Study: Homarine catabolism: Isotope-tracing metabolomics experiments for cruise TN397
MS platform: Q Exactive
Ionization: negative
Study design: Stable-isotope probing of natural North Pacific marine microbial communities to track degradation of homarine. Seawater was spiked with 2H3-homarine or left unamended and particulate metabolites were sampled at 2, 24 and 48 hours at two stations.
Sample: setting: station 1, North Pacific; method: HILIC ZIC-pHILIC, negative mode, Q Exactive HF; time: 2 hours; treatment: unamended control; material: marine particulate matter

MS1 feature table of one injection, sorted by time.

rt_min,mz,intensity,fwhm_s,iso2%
1.46,265.1081,4.7e4,5,-
1.48,159.1019,1.2e5,9,-
1.48,225.0073,1.1e5,4,-
1.48,271.0861,9.5e4,6,-
1.48,283.6374,5.3e4,13,-
1.49,173.0225,2.8e5,6,-
1.49,187.0978,7.2e4,7,-
1.49,178.0616,6.4e4,7,-
1.49,82.9598,5.8e4,23,-
1.49,147.0555,5.3e4,5,-
1.49,99.0440,5.0e4,7,-
1.51,146.0715,3.0e5,9,-
1.51,119.0604,2.0e5,24,-
1.51,419.2080,1.4e5,9,-
1.51,163.0757,1.1e5,10,-
1.51,203.0933,1.1e5,53,-
1.51,154.0615,6.0e4,26,-
1.51,200.0576,5.6e4,9,-
1.51,230.1048,5.4e4,6,-
1.51,96.0192,5.1e4,11,-
1.52,90.0086,5.4e5,19,-
1.52,179.0344,2.3e5,7,-
1.52,200.0938,1.5e5,8,-
1.52,225.0891,1.2e5,18,-
1.52,158.0716,1.1e5,14,-
1.52,105.9825,8.1e4,4,-
1.52,237.0893,8.0e4,12,-
1.52,211.0735,7.8e4,10,-
1.52,159.0304,7.5e4,13,-
1.52,164.0652,6.1e4,8,-
1.52,215.0933,6.0e4,6,-
1.52,193.0727,6.0e4,6,-
1.52,152.0822,5.3e4,9,-
1.52,229.0843,5.2e4,5,-
1.54,185.0817,2.4e5,8,-
1.54,141.0006,1.2e5,16,-
1.54,83.0433,6.0e4,21,-
1.54,141.0911,5.3e4,7,-
1.55,76.9868,5.8e5,14,-
1.55,291.1604,2.7e5,8,-
1.55,61.0016,2.7e5,16,-
1.55,61.1154,2.5e5,24,-
1.55,214.9685,2.3e5,5,-
1.55,165.0186,1.6e5,6,-
1.55,185.1178,8.8e4,13,-
1.55,216.9654,8.7e4,5,-
1.55,68.0242,7.6e4,16,-
1.55,61.2216,5.8e4,9,-
1.57,129.0911,3.7e5,7,-
1.57,159.0067,2.9e5,7,-
1.57,157.0101,1.7e5,6,-
1.57,95.9156,1.4e5,7,-
1.57,151.0392,1.2e5,6,-
1.57,289.1449,1.2e5,10,-
1.57,61.0362,1.2e5,26,-
1.57,153.0913,1.0e5,7,-
1.58,197.0815,6.0e5,7,-
1.58,421.1718,6.3e4,9,-
1.58,238.1276,5.2e4,9,-
1.60,171.1020,2.8e5,15,-
1.60,173.1177,8.5e4,5,-
1.62,183.1021,1.0e5,9,-
1.62,196.0624,9.9e4,34,-
1.62,209.0818,9.4e4,8,-
1.62,241.1082,8.3e4,7,-
1.62,329.1245,7.0e4,7,-
1.62,176.0936,6.0e4,14,-
1.62,131.0434,6.0e4,22,-
1.63,145.0861,2.1e5,7,-
1.63,165.0403,1.5e5,10,-
1.63,166.0615,1.1e5,5,-
1.63,100.9845,8.8e4,15,-
1.63,178.9650,6.3e4,5,-
1.65,300.1820,1.7e5,9,-
1.65,213.0892,1.5e5,36,-
1.65,119.0353,1.2e5,30,-
1.65,126.0299,8.3e4,28,-
1.65,85.0032,7.4e4,25,-
1.65,119.0433,5.7e4,8,-
1.66,112.9845,1.8e5,5,-
1.66,127.0754,7.7e4,6,-
1.68,188.9510,2.4e5,5,-
1.68,349.2024,1.9e5,20,-
1.68,160.0621,1.8e5,40,-
1.68,188.0935,1.6e5,5,-
1.68,155.0350,1.5e5,6,-
1.68,134.0588,1.4e5,29,-
1.68,190.9481,1.3e5,5,-
1.68,473.2832,6.7e4,5,-
1.68,150.0300,6.7e4,7,-
1.69,61.0270,1.1e5,54,-
1.69,228.1604,1.0e5,6,-
1.69,225.0768,9.8e4,6,-
1.69,61.0364,9.8e4,24,-
1.69,255.0876,8.7e4,7,-
1.69,151.0505,5.3e4,7,-
1.72,224.9848,2.1e5,6,-
1.72,154.0866,1.4e5,47,-
1.72,211.0973,1.3e5,16,-
1.72,235.1213,9.9e4,99,-
1.72,193.0502,8.3e4,9,-
1.72,89.0416,6.0e4,8,-
1.72,375.1301,5.9e4,8,-
1.72,134.8936,4.9e4,9,-
1.74,237.1243,4.2e5,421,-
1.74,199.0067,2.0e5,6,-
1.74,201.0773,1.3e5,22,-
1.74,61.0430,5.6e4,7,-
1.75,149.0599,6.0e5,7,-
1.75,61.0014,3.7e5,7,-
1.75,93.0083,3.5e5,4,-
1.75,137.0235,2.3e5,6,-
1.75,199.1047,1.9e5,25,-
1.75,129.0547,1.6e5,12,-
1.75,183.1021,1.1e5,8,-
1.75,169.0136,8.6e4,4,-
1.75,237.0892,7.7e4,23,-
1.75,239.1131,5.2e4,21,-
1.77,117.0910,6.3e4,21,-
1.77,200.0574,6.3e4,13,-
1.78,216.0889,1.5e5,23,-
1.78,248.7662,9.4e4,7,-
1.78,187.1335,6.4e4,8,-
1.78,249.1780,5.3e4,7,-
1.78,105.9825,5.3e4,7,-
1.78,106.0972,4.8e4,7,-
1.80,305.1246,2.0e5,7,-
1.80,215.0926,1.1e5,9,-
1.80,193.0728,8.0e4,38,-
1.81,98.9547,1.7e5,6,-
1.81,287.1292,1.3e5,9,-
1.81,160.0836,6.9e4,8,-
1.83,82.0287,5.8e5,7,-
1.83,176.0936,5.5e4,20,-
1.83,137.0711,5.0e4,6,-
1.85,138.0187,1.4e5,11,-
1.85,147.0555,7.0e4,47,-
1.85,173.0575,5.5e4,8,-
1.85,103.0291,5.0e4,5,-
1.86,131.0704,4.9e5,6,-
1.86,205.1594,1.6e5,135,-
1.86,398.2102,1.6e5,12,-
1.86,431.2443,1.5e5,17,-
1.86,142.0401,1.2e5,28,-
1.86,125.0710,9.3e4,19,-
1.86,239.1399,7.2e4,41,-
1.88,84.0080,2.5e5,160,-
1.88,213.0435,1.5e5,6,-
1.88,68.0242,1.0e5,32,-
1.88,169.0511,9.0e4,7,-
1.88,228.0889,8.7e4,56,-
1.88,243.0998,7.4e4,19,-
1.88,139.0616,7.3e4,30,-
1.89,123.0554,6.1e5,101,-
1.89,123.0666,2.3e5,20,-
1.89,84.0192,2.2e5,17,-
1.89,94.0400,1.7e5,11,-
1.89,76.0028,1.5e5,12,-
1.89,214.0809,8.6e4,11,-
1.89,96.0444,8.5e4,79,-
1.89,126.0299,7.1e4,33,-
1.89,189.0890,6.4e4,22,-
1.89,119.0434,4.7e4,7,-
1.91,215.1180,3.7e5,15,-
1.91,67.0289,3.5e5,43,-
1.91,98.0236,2.4e5,24,-
1.91,104.0243,2.1e5,23,-
1.91,161.0825,2.1e5,57,-
1.91,79.0290,1.7e5,21,-
1.91,184.0623,1.6e5,29,-
1.91,245.1032,1.4e5,8,-
1.91,157.0862,1.3e5,24,-
1.91,94.0036,1.1e5,10,-
1.91,119.0479,6.3e4,5,-
1.91,164.0652,6.1e4,5,-
1.91,191.0570,5.0e4,11,-
1.91,205.0728,4.9e4,7,-
1.92,93.0334,4.0e5,51,-
1.92,198.0782,2.1e5,38,-
1.92,158.0465,1.6e5,23,-
1.92,120.0193,1.5e5,25,-
1.92,117.0195,1.2e5,11,-
1.92,291.1091,1.2e5,9,-
1.92,201.0890,1.0e5,22,-
1.92,146.0544,9.9e4,37,-
1.92,128.0344,9.7e4,55,-
1.92,199.6064,5.6e4,15,-
1.92,134.0462,5.1e4,8,-
1.94,96.0556,4.2e5,43,-
1.94,108.0386,1.6e5,11,-
1.94,154.0614,7.2e4,33,-
1.94,110.0713,7.2e4,36,-
1.94,229.0843,6.6e4,20,-
1.94,160.0701,5.6e4,5,-
1.94,151.0698,5.0e4,7,-
1.94,182.0466,4.9e4,7,-
1.95,112.0506,1.4e5,32,-
1.95,127.0503,1.4e5,28,-
1.95,166.0616,9.0e4,7,-
1.95,96.0192,8.3e4,15,-
1.97,82.9598,8.8e4,56,-
1.97,207.1023,8.1e4,13,-
1.97,238.1277,6.7e4,15,-
1.97,115.0058,5.3e4,14,-
1.98,115.0390,1.9e5,5,-
2.00,61.0018,3.9e5,4,-
2.01,199.0611,1.1e5,14,-
2.01,61.0368,8.7e4,14,-
2.03,117.0196,1.1e5,5,-
2.03,151.0505,7.6e4,15,-
2.03,158.0352,5.1e4,24,-
2.03,227.0010,4.9e4,7,-
2.04,61.1154,2.8e5,25,-
2.04,218.1047,7.7e4,19,-
2.04,162.9022,7.2e4,5,-
2.04,133.9908,6.5e4,7,-
2.04,159.0304,6.3e4,36,-
2.04,227.1050,5.6e4,6,-
2.04,116.9334,4.7e4,6,-
2.06,61.0360,1.1e5,30,-
2.06,151.0392,9.3e4,9,-
2.06,137.0711,7.9e4,22,-
2.06,117.0911,7.2e4,6,-
2.06,100.0029,6.6e4,61,-
2.06,221.1548,6.2e4,7,-
2.06,126.0663,5.9e4,37,-
2.06,224.0941,5.2e4,13,-
2.07,122.0349,4.1e5,5,-
2.07,172.0704,5.8e4,9,-
2.09,117.0193,9.4e4,6,-
2.09,243.1001,6.6e4,14,-
2.09,61.0431,6.1e4,12,-
2.09,152.0822,6.1e4,17,-
2.09,215.0095,4.9e4,10,-
2.10,124.0753,5.7e4,8,-
2.10,119.0436,4.6e4,12,-
2.12,115.0026,4.9e4,8,-
2.13,193.1079,1.5e5,6,-
2.13,156.9957,8.3e4,7,-
2.13,105.0547,6.6e4,5,-
2.15,178.0728,6.0e4,16,-
2.16,124.0506,6.2e5,16,-
2.16,76.9868,5.1e5,9,-
2.16,107.0370,1.8e5,15,-
2.16,151.0617,1.2e5,22,-
2.16,152.9855,1.0e5,6,-
2.16,85.0396,1.0e5,6,-
2.16,176.0936,8.0e4,14,-
2.16,215.0932,5.9e4,9,-
2.16,170.0466,5.8e4,19,-
2.18,91.0209,5.7e5,4,-
2.18,162.0778,2.3e5,44,-
2.18,202.0731,2.0e5,24,-
2.18,174.0779,1.9e5,23,-
2.18,146.0351,1.8e5,25,-
2.18,122.0714,1.5e5,9,-
2.18,164.0823,1.5e5,17,-
2.18,165.0775,1.4e5,34,-
2.18,187.0732,1.1e5,6,-
2.18,109.0509,9.9e4,16,-
2.18,110.0237,8.7e4,14,-
2.18,179.0569,8.5e4,17,-
2.18,230.1048,8.5e4,17,-
2.18,178.0617,7.7e4,4,-
2.18,150.0300,7.3e4,35,-
2.18,131.0604,5.8e4,11,-
2.18,314.0847,5.0e4,6,-
2.19,417.2286,1.2e5,12,-
2.19,189.0176,8.5e4,5,-
2.19,96.0193,7.3e4,11,-
2.19,119.0479,7.2e4,12,-
2.19,124.0587,4.8e4,5,-
2.19,311.1689,4.7e4,7,-
2.21,208.1102,6.2e5,11,-
2.21,159.1019,1.5e5,5,-
2.21,61.0271,1.3e5,39,-
2.21,66.0166,9.5e4,29,-
2.21,200.0573,5.7e4,10,-
2.22,117.0547,3.9e5,7,-
2.22,92.0206,2.7e5,5,-
2.22,283.1189,1.8e5,8,-
2.22,143.0705,1.2e5,11,-
2.22,114.9352,1.0e5,30,-
2.24,93.0002,3.7e5,5,-
2.24,74.9896,2.9e5,5,-
2.24,93.0178,1.6e5,5,-
2.24,124.9904,1.0e5,5,-
2.24,111.0076,6.8e4,9,-
2.25,146.0463,1.2e5,63,-
2.25,117.0195,1.1e5,14,-
2.25,218.1047,9.0e4,14,-
2.25,112.0142,7.9e4,61,-
2.25,151.0393,7.6e4,4,-
2.25,99.0553,6.5e4,29,-
2.25,226.9960,5.6e4,11,-
2.25,132.0387,5.3e4,8,-
2.25,79.9561,4.6e4,9,-
2.27,127.0027,2.3e5,3,-
2.27,182.0123,2.3e5,4,-
2.27,174.0968,1.2e5,8,-
2.27,245.0667,1.2e5,5,-
2.27,99.0440,1.1e5,8,-
2.27,108.0444,8.6e4,10,-
2.27,365.1973,7.1e4,5,-
2.27,225.1607,6.8e4,4,-
2.27,82.0480,5.1e4,7,-
2.28,207.1023,5.3e5,5,-
2.28,129.0547,5.1e5,5,-
2.28,357.0619,3.6e5,3,-
2.28,99.0076,2.0e5,4,-
2.28,211.0972,1.6e5,4,-
2.28,183.0667,1.4e5,7,-
2.28,175.0864,1.1e5,5,-
2.28,101.0233,1.1e5,5,-
2.28,183.1020,9.5e4,5,-
2.28,415.2132,9.5e4,5,-
2.28,113.0234,9.4e4,8,-
2.28,201.1024,8.9e4,5,-
2.28,187.0978,6.5e4,16,-
2.28,190.0919,5.9e4,4,-
2.28,111.0440,5.9e4,5,-
2.28,224.0940,4.9e4,8,-
2.28,131.0704,4.7e4,4,-
2.28,122.0543,4.6e4,17,-
2.30,182.0942,2.6e5,6,-
2.30,143.0342,2.3e5,4,-
2.30,216.1077,2.2e5,4,-
2.30,215.0999,1.8e5,5,-
2.30,180.0783,1.3e5,5,-
2.30,181.0864,1.3e5,5,-
2.30,191.0561,1.2e5,5,-
2.30,214.0919,7.1e4,5,-
2.30,189.0840,5.3e4,4,-
2.30,227.1047,4.8e4,4,-
2.31,137.0347,3.5e5,5,-
2.31,93.0447,1.7e5,5,-
2.31,114.0676,1.3e5,4,-
2.31,93.0195,6.9e4,10,-
2.33,178.0616,6.2e4,14,-
2.33,160.0702,6.1e4,8,-
2.33,107.0603,5.1e4,12,-
2.33,192.0888,4.7e4,6,-
2.34,122.0237,1.8e5,7,-
2.34,207.0873,1.1e5,5,-
2.34,74.9927,6.1e4,16,-
2.34,129.0297,5.2e4,9,-
2.36,169.0975,2.7e5,26,-
2.37,96.9590,4.2e5,51,-
2.37,135.9701,8.6e4,15,-
2.37,154.9977,7.2e4,5,-
2.37,171.1384,6.1e4,47,-
2.37,95.0004,4.9e4,8,-
2.40,102.0549,2.8e5,53,-
2.42,133.9908,3.8e5,33,-
2.44,94.0035,6.2e4,11,-
2.44,93.0276,5.6e4,11,-
2.45,61.0018,2.9e5,4,-
2.45,84.0443,8.4e4,15,-
2.45,90.9702,5.9e4,16,-
2.47,117.0191,8.6e4,16,-
2.47,248.7663,7.8e4,21,-
2.47,199.1699,6.4e4,5,-
2.47,93.0196,5.8e4,8,-
2.48,61.0174,5.6e5,7,-
2.48,228.0696,5.4e4,7,-
2.48,164.0344,4.7e4,7,-
2.50,95.9750,8.2e4,14,-
2.50,149.0542,4.9e4,8,-
2.54,213.0891,9.4e4,16,-
2.54,226.9894,4.9e4,19,-
2.56,337.9062,4.8e4,8,-
2.60,61.0011,4.9e5,6,-
2.60,114.9352,2.0e5,7,-
2.60,116.9334,1.0e5,8,-
2.60,61.0359,1.0e5,20,-
2.60,193.0726,6.1e4,15,-
2.62,103.0390,2.5e5,16,-
2.63,137.0540,5.9e4,8,-
2.63,227.2017,5.2e4,13,-
2.65,227.1050,7.0e4,5,-
2.65,110.0713,6.7e4,9,-
2.65,129.0296,5.2e4,9,-
2.65,200.0574,5.0e4,28,-
2.66,311.1691,5.4e4,11,-
2.68,108.0322,6.2e4,10,-
2.68,172.0702,6.1e4,7,-
2.68,230.1047,6.0e4,15,-
2.68,134.0544,5.9e4,13,-
2.68,182.0466,5.8e4,6,-
2.68,113.0234,5.7e4,10,-
2.68,170.0465,5.4e4,5,-
2.68,243.1000,5.3e4,10,-
2.68,139.0616,5.1e4,20,-
2.69,117.0447,8.7e4,14,-
2.69,237.0891,5.8e4,6,-
2.69,117.0910,5.5e4,47,-
2.69,132.0387,5.3e4,7,-
2.69,178.0616,4.8e4,5,-
2.71,151.0505,6.7e4,26,-
2.71,242.1044,6.1e4,7,-
